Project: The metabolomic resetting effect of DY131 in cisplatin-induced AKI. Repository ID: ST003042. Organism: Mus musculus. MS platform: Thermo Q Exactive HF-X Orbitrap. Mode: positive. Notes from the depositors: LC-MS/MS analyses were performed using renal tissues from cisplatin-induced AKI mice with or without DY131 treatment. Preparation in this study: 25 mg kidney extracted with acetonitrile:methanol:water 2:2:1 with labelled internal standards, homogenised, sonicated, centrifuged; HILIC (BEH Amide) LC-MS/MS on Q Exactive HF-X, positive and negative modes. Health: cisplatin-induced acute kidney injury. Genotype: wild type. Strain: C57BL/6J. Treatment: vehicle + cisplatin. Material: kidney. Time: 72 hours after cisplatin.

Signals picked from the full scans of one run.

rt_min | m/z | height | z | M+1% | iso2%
11.36 | 187.1 | 4.9e4 | - | - | -
11.36 | 312.2 | 3.7e4 | - | - | -
11.36 | 182.1 | 3.4e4 | - | - | -
11.36 | 435.2 | 1.3e4 | - | - | -
11.36 | 352.3 | 6.4e3 | - | - | -
11.36 | 812.5 | 6.4e3 | - | - | -
11.37 | 792.6 | 2.3e4 | - | - | -
11.37 | 324.1 | 8.7e3 | - | - | -
11.37 | 196.2 | 7.8e3 | - | - | -
11.37 | 381.2 | 7.7e3 | - | - | -
11.39 | 169.1 | 2.2e5 | - | - | -
11.39 | 113.1 | 1.5e5 | - | - | -
11.39 | 236.1 | 2.6e4 | - | - | -
11.39 | 177.1 | 1.7e4 | - | - | -
11.39 | 240.0 | 7.9e3 | - | - | -
11.39 | 235.2 | 6.6e3 | - | - | -
11.41 | 241.1 | 1.4e4 | - | - | -
11.41 | 784.6 | 1.2e4 | - | - | -
11.41 | 808.6 | 8.0e3 | - | - | -
11.42 | 223.1 | 8.6e3 | - | - | -
11.42 | 196.2 | 8.4e3 | - | - | -
11.44 | 163.1 | 1.6e4 | - | - | -
11.45 | 187.1 | 5.5e4 | - | - | -
11.45 | 214.1 | 1.2e4 | - | - | -
11.45 | 783.6 | 1.0e4 | - | - | -
11.45 | 284.1 | 9.3e3 | - | - | -
11.45 | 768.5 | 9.3e3 | - | - | -
11.47 | 197.1 | 1.5e4 | - | - | -
11.47 | 189.1 | 6.1e3 | - | - | -
11.48 | 236.1 | 2.1e4 | - | - | -
11.48 | 265.1 | 8.4e3 | - | - | -
11.48 | 734.6 | 8.1e3 | - | - | -
11.48 | 220.2 | 6.8e3 | - | - | -
11.50 | 208.2 | 2.1e5 | - | - | -
11.50 | 288.3 | 1.9e5 | - | - | -
11.50 | 113.1 | 1.7e5 | - | - | -
11.50 | 226.2 | 1.0e5 | - | - | -
11.50 | 182.1 | 2.8e4 | - | - | -
11.50 | 206.1 | 1.3e4 | - | - | -
11.50 | 368.2 | 1.1e4 | - | - | -
